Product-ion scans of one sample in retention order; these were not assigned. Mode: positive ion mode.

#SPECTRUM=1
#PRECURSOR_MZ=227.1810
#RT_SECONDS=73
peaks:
70.071[13]
72.047[32]
86.100[100]
91.056[13]
98.099[20]
100.958[10]
112.117[10]
114.095[27]
115.056[22]
117.071[13]
125.075[34]
126.094[12]
128.065[19]
129.077[10]
135.094[10]
140.056[15]
141.079[9]
154.165[13]
155.069[9]
155.090[13]
155.167[8]
181.105[10]
//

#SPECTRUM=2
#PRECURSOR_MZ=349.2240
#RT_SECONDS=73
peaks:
91.058[45]
105.074[52]
115.058[32]
117.073[40]
128.067[50]
129.074[85]
131.089[26]
141.074[73]
142.080[32]
143.089[41]
153.075[48]
154.081[26]
155.090[94]
165.074[54]
166.082[27]
167.090[100]
168.097[37]
169.105[49]
179.089[43]
181.107[52]
195.124[39]
209.139[30]
//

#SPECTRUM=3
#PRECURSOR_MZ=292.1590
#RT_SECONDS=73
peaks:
85.045[4]
91.058[13]
93.073[4]
103.059[28]
105.073[4]
113.039[7]
120.085[100]
121.089[4]
130.070[16]
222.136[4]
//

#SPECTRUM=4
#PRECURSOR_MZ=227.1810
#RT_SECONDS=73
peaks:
72.048[33]
79.058[20]
81.073[15]
84.083[15]
86.101[100]
91.058[21]
97.076[14]
98.099[46]
114.097[39]
117.074[16]
125.074[55]
127.060[11]
128.067[49]
129.072[26]
130.068[23]
135.100[14]
145.073[14]
154.163[34]
165.077[14]
167.070[13]
183.064[11]
213.103[15]
//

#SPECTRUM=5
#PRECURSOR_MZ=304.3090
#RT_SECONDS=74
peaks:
91.058[100]
92.061[6]
119.040[3]
136.067[25]
212.244[13]
//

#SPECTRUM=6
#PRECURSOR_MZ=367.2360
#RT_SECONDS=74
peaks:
79.058[26]
91.058[100]
93.074[20]
103.058[21]
105.074[71]
115.059[33]
117.074[54]
128.066[45]
129.075[73]
131.090[53]
141.074[45]
142.081[24]
143.090[36]
145.106[22]
153.075[27]
155.091[41]
157.107[25]
165.075[24]
167.091[36]
169.107[26]
181.106[28]
183.122[20]
//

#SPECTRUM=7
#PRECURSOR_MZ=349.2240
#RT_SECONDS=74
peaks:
91.058[46]
103.058[23]
117.075[24]
120.085[100]
128.064[34]
129.074[57]
131.088[33]
141.075[67]
142.080[20]
143.089[39]
153.074[39]
155.090[60]
165.076[34]
166.082[28]
167.091[78]
169.106[24]
179.091[37]
180.096[23]
181.106[46]
193.107[22]
195.119[23]
209.140[27]
//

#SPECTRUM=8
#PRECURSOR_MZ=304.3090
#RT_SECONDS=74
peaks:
91.058[100]
92.062[7]
119.040[3]
136.066[40]
212.243[12]
//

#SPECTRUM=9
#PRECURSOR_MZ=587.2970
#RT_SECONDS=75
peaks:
203.059[13]
217.125[3]
241.091[3]
243.106[3]
259.099[9]
313.184[12]
363.200[5]
389.217[3]
407.227[76]
408.230[16]
409.242[30]
410.246[5]
421.155[10]
569.280[4]
587.294[100]
//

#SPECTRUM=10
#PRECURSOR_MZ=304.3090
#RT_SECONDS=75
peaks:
91.058[100]
92.061[4]
119.039[7]
136.067[50]
137.066[4]
212.244[11]
//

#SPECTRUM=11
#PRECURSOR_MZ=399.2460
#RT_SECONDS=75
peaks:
77.046[26]
84.087[15]
86.099[16]
91.056[30]
93.075[19]
95.090[16]
105.079[15]
107.042[26]
109.084[17]
117.075[21]
131.093[18]
135.084[19]
141.071[15]
143.090[18]
155.091[14]
158.071[14]
171.078[16]
181.104[19]
194.110[24]
260.183[17]
356.198[16]
399.243[100]
//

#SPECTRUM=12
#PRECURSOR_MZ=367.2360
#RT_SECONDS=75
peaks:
91.058[100]
105.074[69]
115.057[29]
117.074[59]
128.066[49]
129.073[85]
131.089[46]
133.068[22]
141.074[50]
143.090[58]
145.108[23]
153.074[35]
155.092[45]
159.087[21]
165.076[43]
167.091[54]
171.123[32]
179.093[23]
181.108[38]
183.124[29]
195.125[28]
209.138[22]
//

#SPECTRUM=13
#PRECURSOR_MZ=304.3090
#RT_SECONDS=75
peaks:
91.058[100]
92.061[7]
119.042[6]
136.067[46]
212.244[14]
//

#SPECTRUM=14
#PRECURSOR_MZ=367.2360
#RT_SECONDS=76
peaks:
79.058[33]
91.058[100]
93.074[20]
105.074[78]
115.059[40]
117.074[55]
128.066[65]
129.074[83]
131.090[49]
141.075[45]
142.079[24]
143.090[51]
153.076[31]
154.080[23]
155.092[38]
157.105[35]
165.076[29]
167.090[48]
169.105[39]
179.092[23]
181.108[35]
195.123[23]
//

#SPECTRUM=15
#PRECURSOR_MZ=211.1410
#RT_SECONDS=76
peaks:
67.058[14]
69.001[32]
70.069[42]
77.043[12]
79.057[12]
81.038[29]
81.075[13]
87.011[48]
91.059[19]
95.054[17]
98.040[19]
98.064[32]
105.075[12]
113.029[16]
126.036[100]
127.039[13]
128.066[12]
138.131[20]
140.053[11]
153.072[12]
154.078[20]
211.140[62]
//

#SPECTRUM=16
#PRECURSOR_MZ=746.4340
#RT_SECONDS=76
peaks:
70.069[41]
84.049[32]
86.099[18]
102.059[39]
115.091[100]
136.080[82]
137.084[11]
169.138[10]
182.121[19]
198.131[15]
203.106[17]
211.140[32]
226.126[68]
227.126[9]
231.105[11]
247.116[20]
249.166[29]
254.255[18]
278.157[9]
389.191[16]
620.322[15]
661.430[9]
//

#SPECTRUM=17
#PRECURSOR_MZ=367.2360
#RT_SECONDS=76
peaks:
79.058[29]
91.059[78]
105.074[75]
115.059[45]
117.074[56]
128.067[72]
129.074[100]
131.090[60]
141.074[58]
142.082[32]
143.090[74]
145.107[35]
153.075[31]
155.091[68]
156.098[24]
157.108[33]
165.074[32]
166.082[28]
167.090[56]
169.106[36]
171.122[25]
181.106[36]
//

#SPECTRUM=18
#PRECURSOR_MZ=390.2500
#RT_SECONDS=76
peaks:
86.101[3]
91.058[13]
103.057[7]
105.074[23]
115.058[7]
117.062[10]
117.076[6]
118.070[8]
119.076[4]
120.085[51]
130.070[19]
131.077[9]
132.085[100]
133.089[8]
143.090[6]
144.088[4]
159.110[5]
188.149[61]
189.151[9]
231.156[13]
245.173[4]
277.163[9]
//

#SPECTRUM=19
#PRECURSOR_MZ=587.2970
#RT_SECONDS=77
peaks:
163.042[3]
185.047[2]
203.059[12]
257.122[2]
259.102[4]
297.191[3]
313.188[5]
315.205[2]
388.108[2]
389.219[5]
407.175[3]
407.229[38]
408.232[8]
409.247[13]
410.246[2]
411.257[2]
421.173[2]
421.197[4]
425.244[2]
475.241[4]
569.284[4]
587.297[100]
//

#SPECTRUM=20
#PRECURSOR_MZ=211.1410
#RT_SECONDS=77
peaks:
67.058[18]
69.001[60]
70.068[66]
77.042[37]
79.056[20]
81.037[39]
81.075[16]
86.100[23]
87.012[98]
91.058[36]
98.040[33]
98.064[31]
105.075[21]
109.032[20]
113.028[22]
115.058[17]
126.036[100]
127.037[16]
138.134[28]
153.073[23]
154.081[53]
211.139[66]
//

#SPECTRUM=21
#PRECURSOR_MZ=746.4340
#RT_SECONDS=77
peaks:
70.069[32]
84.048[39]
86.100[18]
102.058[37]
115.091[100]
136.080[74]
182.124[39]
183.125[12]
198.128[25]
203.108[13]
211.140[22]
226.125[84]
246.131[17]
247.116[11]
249.166[30]
253.170[17]
254.256[13]
260.145[18]
384.276[12]
389.192[21]
620.330[20]
661.435[14]
//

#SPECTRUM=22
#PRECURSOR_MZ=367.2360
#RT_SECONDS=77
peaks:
79.059[34]
91.059[92]
93.074[28]
105.074[78]
115.059[41]
117.074[53]
128.066[67]
129.074[100]
131.090[63]
141.075[45]
142.081[31]
143.090[60]
145.107[29]
153.075[27]
155.091[45]
157.107[34]
165.077[31]
167.092[38]
169.106[38]
171.119[27]
181.107[35]
183.123[24]
//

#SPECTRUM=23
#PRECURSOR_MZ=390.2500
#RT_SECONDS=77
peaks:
91.058[9]
103.058[6]
105.073[26]
115.060[8]
117.065[17]
117.077[4]
118.068[6]
119.077[3]
120.085[45]
129.075[4]
130.070[22]
131.078[7]
132.085[100]
133.089[10]
143.090[6]
144.088[5]
146.102[3]
159.109[5]
188.149[72]
189.153[7]
231.157[15]
277.162[7]
//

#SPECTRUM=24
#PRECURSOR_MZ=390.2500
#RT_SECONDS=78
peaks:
91.058[8]
103.057[8]
105.073[20]
115.059[8]
117.067[16]
118.067[4]
119.077[6]
120.085[40]
121.088[3]
129.074[4]
130.069[21]
131.076[6]
132.085[100]
133.089[9]
143.091[7]
144.087[5]
158.100[3]
159.107[4]
188.150[67]
189.151[7]
231.157[14]
277.163[10]
//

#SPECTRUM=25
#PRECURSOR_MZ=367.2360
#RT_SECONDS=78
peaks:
77.044[28]
79.058[25]
91.058[100]
93.073[30]
105.073[84]
115.059[39]
117.075[57]
119.089[26]
128.066[44]
129.074[89]
131.090[80]
141.074[55]
142.080[24]
143.090[54]
153.074[24]
155.090[73]
157.104[26]
165.074[45]
167.092[46]
168.096[24]
169.104[40]
181.106[37]
//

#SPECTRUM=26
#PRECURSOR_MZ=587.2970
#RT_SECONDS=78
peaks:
163.042[4]
203.060[11]
217.126[3]
259.100[3]
291.005[3]
315.201[6]
388.105[15]
389.108[7]
389.218[5]
390.100[4]
406.111[3]
407.173[4]
407.229[34]
408.233[7]
409.242[29]
410.242[5]
411.257[6]
421.155[4]
425.238[4]
475.245[3]
569.284[4]
587.297[100]
//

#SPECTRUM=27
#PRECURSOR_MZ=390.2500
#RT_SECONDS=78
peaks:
72.087[5]
91.058[9]
105.074[18]
115.059[7]
117.060[7]
117.074[9]
118.073[9]
119.078[8]
120.085[47]
121.088[5]
129.074[6]
130.070[21]
131.074[7]
132.085[100]
133.088[10]
143.089[5]
144.085[5]
159.109[7]
188.150[66]
189.153[9]
231.156[8]
277.161[7]
//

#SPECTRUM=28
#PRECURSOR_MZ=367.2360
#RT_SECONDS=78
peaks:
91.057[100]
93.074[27]
95.089[22]
105.074[74]
115.057[35]
117.075[33]
128.066[33]
129.074[64]
130.080[19]
131.090[45]
141.075[42]
142.081[22]
143.090[45]
145.105[31]
153.075[24]
154.083[19]
155.090[41]
165.076[29]
167.091[39]
169.106[21]
181.106[42]
183.123[19]
//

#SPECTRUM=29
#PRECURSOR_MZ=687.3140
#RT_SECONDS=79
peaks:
185.049[6]
241.088[3]
301.064[10]
303.077[100]
304.079[6]
407.229[48]
408.234[9]
409.242[14]
521.174[5]
569.282[5]
669.304[15]
670.304[7]
687.313[24]
//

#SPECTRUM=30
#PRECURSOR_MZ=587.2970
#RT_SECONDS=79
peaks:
70.070[3]
107.052[4]
203.058[14]
213.096[4]
217.129[4]
243.109[6]
257.119[4]
258.180[3]
259.103[5]
313.183[5]
388.107[24]
389.104[7]
390.101[5]
407.229[54]
408.233[11]
409.242[22]
410.238[3]
411.257[3]
421.157[9]
421.188[3]
569.276[5]
587.299[100]
//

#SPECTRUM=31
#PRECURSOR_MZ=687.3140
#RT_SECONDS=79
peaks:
141.020[8]
185.048[8]
243.055[3]
243.105[5]
301.062[14]
303.077[100]
304.080[10]
363.204[4]
389.218[4]
391.233[5]
407.230[65]
408.230[13]
409.242[14]
410.255[3]
521.166[7]
569.288[7]
669.303[20]
670.306[8]
687.316[23]
//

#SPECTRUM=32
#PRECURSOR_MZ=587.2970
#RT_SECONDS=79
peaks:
139.030[4]
170.057[4]
203.059[13]
217.125[3]
243.109[5]
244.143[4]
259.100[9]
313.185[13]
315.203[4]
363.200[6]
364.210[4]
381.186[4]
388.105[19]
390.099[6]
407.229[48]
408.232[15]
409.248[25]
410.251[5]
411.266[3]
421.155[6]
569.293[4]
587.297[100]
//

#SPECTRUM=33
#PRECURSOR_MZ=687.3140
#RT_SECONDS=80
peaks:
141.020[20]
185.048[23]
301.063[5]
303.077[65]
304.083[7]
363.204[7]
379.184[3]
389.219[6]
391.235[6]
407.230[100]
408.233[23]
409.241[5]
569.285[13]
570.272[3]
669.299[6]
687.317[9]
//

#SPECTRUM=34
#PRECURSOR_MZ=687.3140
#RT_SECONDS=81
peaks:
141.020[26]
185.048[21]
303.077[31]
363.202[5]
407.229[100]
408.233[18]
569.287[5]
//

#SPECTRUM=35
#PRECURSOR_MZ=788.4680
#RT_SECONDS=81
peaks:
70.070[21]
72.084[9]
84.047[7]
84.084[27]
85.088[7]
86.099[7]
101.071[7]
102.059[14]
115.091[49]
136.080[30]
153.142[24]
154.128[76]
185.138[6]
198.129[24]
199.150[100]
200.155[15]
226.126[44]
247.119[10]
249.169[7]
265.136[7]
310.182[10]
362.214[6]
//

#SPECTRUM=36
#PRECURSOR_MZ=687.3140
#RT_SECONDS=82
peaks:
141.020[26]
185.048[23]
303.077[32]
363.203[6]
407.229[100]
408.232[21]
409.234[4]
569.282[4]
//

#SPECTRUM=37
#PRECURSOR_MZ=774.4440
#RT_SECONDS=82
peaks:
70.069[16]
84.048[6]
86.100[8]
91.057[4]
102.059[7]
115.090[23]
136.080[36]
140.111[52]
141.110[6]
167.122[5]
185.134[100]
186.138[7]
226.125[21]
233.138[4]
247.116[7]
249.167[5]
268.269[4]
296.168[6]
348.193[3]
546.400[3]
564.417[7]
745.479[3]
//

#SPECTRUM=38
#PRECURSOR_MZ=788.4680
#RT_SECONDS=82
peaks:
70.068[26]
72.081[8]
84.046[7]
84.085[22]
86.100[14]
101.073[7]
102.061[11]
115.089[41]
129.072[8]
136.081[26]
153.144[19]
154.129[42]
185.135[7]
198.128[8]
199.150[100]
200.155[11]
226.121[35]
246.123[16]
247.113[7]
249.164[11]
310.186[8]
745.488[12]
//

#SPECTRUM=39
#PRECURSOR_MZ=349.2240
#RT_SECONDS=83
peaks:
91.058[56]
105.075[44]
115.057[40]
128.066[60]
129.074[88]
141.074[79]
142.081[36]
143.090[51]
153.075[34]
154.080[28]
155.091[61]
165.074[78]
166.080[35]
167.090[100]
168.097[28]
169.106[38]
179.090[49]
181.105[59]
182.110[25]
183.120[25]
193.105[25]
209.138[25]
//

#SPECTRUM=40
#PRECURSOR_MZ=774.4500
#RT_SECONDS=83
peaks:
70.068[16]
84.049[7]
86.099[9]
91.059[4]
102.060[8]
115.091[20]
119.054[4]
136.080[33]
137.083[4]
140.111[42]
141.112[5]
185.134[100]
186.140[7]
198.128[8]
202.094[4]
226.124[13]
246.132[4]
247.114[9]
296.166[12]
297.165[4]
344.166[4]
564.411[9]
//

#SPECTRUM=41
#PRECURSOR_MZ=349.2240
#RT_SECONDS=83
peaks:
91.058[49]
105.073[26]
115.058[31]
117.074[38]
128.065[50]
129.073[100]
131.090[21]
141.075[85]
143.090[23]
153.076[34]
154.082[26]
155.091[61]
157.104[19]
165.074[51]
166.082[36]
167.090[83]
168.096[28]
169.106[35]
179.090[35]
181.106[55]
193.105[29]
209.138[31]
//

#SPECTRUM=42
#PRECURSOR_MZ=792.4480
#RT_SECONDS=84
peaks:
70.069[23]
84.047[52]
86.101[13]
91.057[12]
102.059[60]
117.078[11]
129.068[9]
136.080[67]
140.112[94]
185.133[100]
226.123[22]
254.253[11]
370.137[10]
543.266[18]
557.782[11]
570.307[8]
601.309[10]
654.372[12]
659.327[8]
665.841[8]
783.451[11]
792.446[17]
//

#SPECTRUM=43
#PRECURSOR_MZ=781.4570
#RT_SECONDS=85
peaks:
70.069[17]
84.047[11]
86.101[6]
91.059[6]
102.061[7]
115.092[29]
136.080[26]
139.126[6]
140.111[53]
141.113[6]
185.135[100]
186.137[8]
198.130[10]
202.090[5]
226.126[22]
247.111[15]
338.185[4]
344.165[7]
389.188[5]
486.259[5]
550.395[11]
620.318[5]
//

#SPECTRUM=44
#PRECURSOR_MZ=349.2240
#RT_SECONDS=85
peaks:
79.058[36]
91.058[76]
105.076[41]
115.058[37]
117.073[36]
128.066[53]
129.074[95]
141.075[70]
143.091[31]
153.076[72]
154.084[25]
155.089[78]
165.073[57]
166.083[38]
167.090[100]
169.105[33]
178.083[27]
179.091[27]
181.107[62]
195.124[41]
196.127[26]
209.137[31]
//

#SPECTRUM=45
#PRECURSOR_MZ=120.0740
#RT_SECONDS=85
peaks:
77.042[100]
91.059[22]
94.070[5]
102.047[8]
103.059[35]
104.065[8]
106.070[9]
118.072[7]
//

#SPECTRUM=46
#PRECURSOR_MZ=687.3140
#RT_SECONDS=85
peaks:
141.019[13]
147.113[3]
185.050[9]
199.187[3]
203.057[15]
287.083[4]
303.076[23]
363.202[4]
389.217[17]
391.234[7]
407.228[28]
408.232[10]
551.274[3]
569.284[100]
570.286[17]
571.290[4]
687.319[4]
//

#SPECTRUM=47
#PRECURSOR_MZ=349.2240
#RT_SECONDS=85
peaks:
91.059[52]
105.074[53]
115.058[37]
117.074[39]
128.065[78]
129.074[92]
131.092[24]
141.075[100]
143.088[23]
152.067[22]
153.074[44]
154.083[55]
155.092[78]
165.074[56]
166.084[38]
167.092[79]
169.105[36]
178.082[33]
181.105[76]
193.106[29]
195.122[39]
223.155[19]
//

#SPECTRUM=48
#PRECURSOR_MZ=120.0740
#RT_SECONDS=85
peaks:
51.022[4]
65.043[5]
74.020[9]
75.031[4]
76.879[3]
77.041[100]
85.012[3]
91.060[38]
91.088[5]
92.060[4]
103.059[18]
104.064[4]
118.074[3]
//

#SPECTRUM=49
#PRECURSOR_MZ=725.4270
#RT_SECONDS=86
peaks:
70.068[43]
84.048[21]
91.057[24]
102.057[27]
115.090[22]
136.079[100]
142.130[17]
143.090[23]
145.106[29]
169.105[30]
181.107[21]
182.121[42]
183.154[47]
203.104[20]
211.115[16]
211.149[17]
231.101[18]
249.164[28]
251.153[37]
260.138[29]
263.145[26]
272.130[17]
//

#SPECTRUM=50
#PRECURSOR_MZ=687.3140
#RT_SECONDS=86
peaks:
90.055[5]
91.058[7]
136.083[7]
141.022[26]
155.090[5]
160.099[6]
185.045[8]
203.056[16]
275.208[5]
303.071[35]
314.184[6]
363.200[12]
381.224[6]
389.214[23]
407.226[64]
408.229[8]
434.101[6]
492.236[7]
569.284[100]
570.277[24]
571.300[14]
670.318[5]
//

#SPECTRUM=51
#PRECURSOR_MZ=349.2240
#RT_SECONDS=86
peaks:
91.058[45]
115.058[43]
117.075[30]
128.067[50]
129.073[76]
131.092[23]
141.074[70]
143.087[32]
153.072[39]
154.082[34]
155.090[100]
156.093[21]
165.074[60]
166.083[31]
167.091[82]
168.096[22]
169.106[39]
178.085[31]
179.090[29]
181.109[37]
193.107[36]
195.121[25]
//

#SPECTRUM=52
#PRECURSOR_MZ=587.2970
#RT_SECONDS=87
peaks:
147.048[3]
152.060[2]
186.053[1]
203.057[7]
217.126[4]
241.089[6]
243.089[1]
243.112[5]
259.102[5]
310.114[2]
313.184[27]
314.185[3]
407.228[27]
408.226[8]
409.244[17]
410.236[2]
410.250[2]
410.265[2]
421.158[30]
422.155[4]
425.241[3]
587.296[100]
//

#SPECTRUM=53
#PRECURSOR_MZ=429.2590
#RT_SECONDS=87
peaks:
91.060[12]
105.072[13]
126.089[11]
132.088[13]
142.128[13]
146.060[15]
151.053[11]
171.074[13]
172.085[12]
172.117[19]
180.995[11]
186.100[15]
188.076[10]
192.095[12]
199.093[10]
207.126[15]
210.127[17]
257.122[14]
309.207[12]
310.094[12]
310.156[11]
429.256[100]
//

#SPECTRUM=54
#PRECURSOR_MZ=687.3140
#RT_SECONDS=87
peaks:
141.022[13]
168.139[13]
185.045[20]
203.055[10]
211.156[8]
215.035[12]
217.125[12]
303.072[37]
324.191[8]
363.192[8]
363.208[9]
389.219[23]
390.211[7]
407.209[11]
407.229[63]
408.233[22]
409.243[8]
521.245[9]
569.286[100]
570.293[36]
571.299[10]
687.305[24]
//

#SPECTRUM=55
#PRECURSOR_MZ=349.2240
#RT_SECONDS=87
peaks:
91.058[45]
105.073[31]
117.074[27]
128.066[83]
129.074[58]
131.090[25]
141.075[100]
143.092[32]
152.065[26]
153.075[68]
155.091[66]
156.095[25]
157.104[28]
165.076[72]
166.082[43]
167.091[66]
168.099[39]
178.083[35]
179.092[53]
181.108[62]
207.121[21]
223.152[21]
//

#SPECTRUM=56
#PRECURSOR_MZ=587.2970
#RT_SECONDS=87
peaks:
147.046[2]
203.058[3]
217.124[3]
241.089[5]
243.105[8]
244.102[1]
259.100[5]
281.101[2]
310.107[2]
313.185[27]
314.188[3]
329.179[1]
334.173[1]
407.228[32]
408.231[8]
409.243[17]
410.250[2]
421.155[34]
422.158[5]
425.234[4]
426.247[1]
587.294[100]
//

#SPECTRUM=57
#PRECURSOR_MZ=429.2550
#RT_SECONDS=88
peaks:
70.069[33]
79.059[23]
84.080[60]
86.101[30]
96.083[21]
97.081[51]
111.093[53]
118.070[42]
129.077[39]
146.064[76]
149.032[24]
157.087[25]
158.089[23]
174.094[25]
175.106[31]
180.985[22]
210.118[32]
215.081[30]
245.133[100]
269.011[22]
305.002[21]
429.261[53]
//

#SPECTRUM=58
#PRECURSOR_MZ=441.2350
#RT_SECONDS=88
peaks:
96.085[9]
110.060[10]
120.092[11]
123.992[10]
130.074[11]
142.048[18]
142.094[13]
166.123[20]
171.056[11]
197.076[17]
239.066[11]
248.116[12]
262.119[21]
268.075[14]
275.090[61]
275.137[16]
276.097[15]
279.171[13]
306.968[13]
313.194[11]
356.038[11]
441.234[100]
//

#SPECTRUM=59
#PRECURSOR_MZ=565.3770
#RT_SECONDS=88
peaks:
70.069[45]
94.069[36]
131.089[26]
135.083[21]
143.091[28]
145.107[23]
147.120[24]
155.091[39]
157.104[36]
160.081[21]
182.121[100]
183.121[26]
188.065[40]
195.125[23]
197.141[31]
209.131[27]
211.156[29]
225.170[35]
243.172[25]
253.165[46]
260.142[23]
383.227[21]
//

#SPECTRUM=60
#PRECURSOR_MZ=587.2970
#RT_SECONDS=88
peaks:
147.048[7]
152.063[2]
185.041[1]
201.039[1]
203.058[6]
213.092[2]
217.125[1]
241.088[5]
242.105[1]
243.106[6]
259.104[6]
313.187[21]
314.194[3]
331.295[1]
407.228[27]
408.232[6]
409.245[14]
410.244[3]
421.158[28]
422.161[4]
425.242[7]
587.296[100]
//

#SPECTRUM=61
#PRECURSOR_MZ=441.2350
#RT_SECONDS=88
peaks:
105.070[7]
119.042[6]
120.088[10]
130.073[8]
167.066[17]
181.101[10]
185.106[9]
193.096[11]
217.105[12]
217.943[10]
225.172[8]
243.107[10]
252.069[10]
257.118[8]
261.113[8]
275.097[18]
275.137[6]
278.068[7]
363.190[9]
406.222[6]
423.219[14]
441.234[100]
//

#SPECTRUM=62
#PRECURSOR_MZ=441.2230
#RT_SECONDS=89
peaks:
72.085[30]
91.059[28]
105.071[57]
128.074[21]
133.070[51]
135.009[73]
135.088[23]
136.079[21]
156.083[23]
167.069[33]
180.084[34]
185.078[19]
199.087[26]
212.087[23]
233.082[20]
249.060[49]
275.082[22]
275.098[100]
275.134[43]
290.157[27]
334.139[42]
423.231[80]
//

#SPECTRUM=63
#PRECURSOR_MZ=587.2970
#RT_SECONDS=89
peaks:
91.058[3]
109.065[2]
152.064[5]
203.059[5]
217.123[3]
241.089[5]
243.107[8]
259.101[2]
268.997[2]
277.112[2]
313.184[16]
314.190[8]
327.181[3]
407.231[24]
408.228[9]
409.240[19]
421.157[18]
422.161[4]
425.241[4]
429.997[2]
508.303[3]
587.296[100]
//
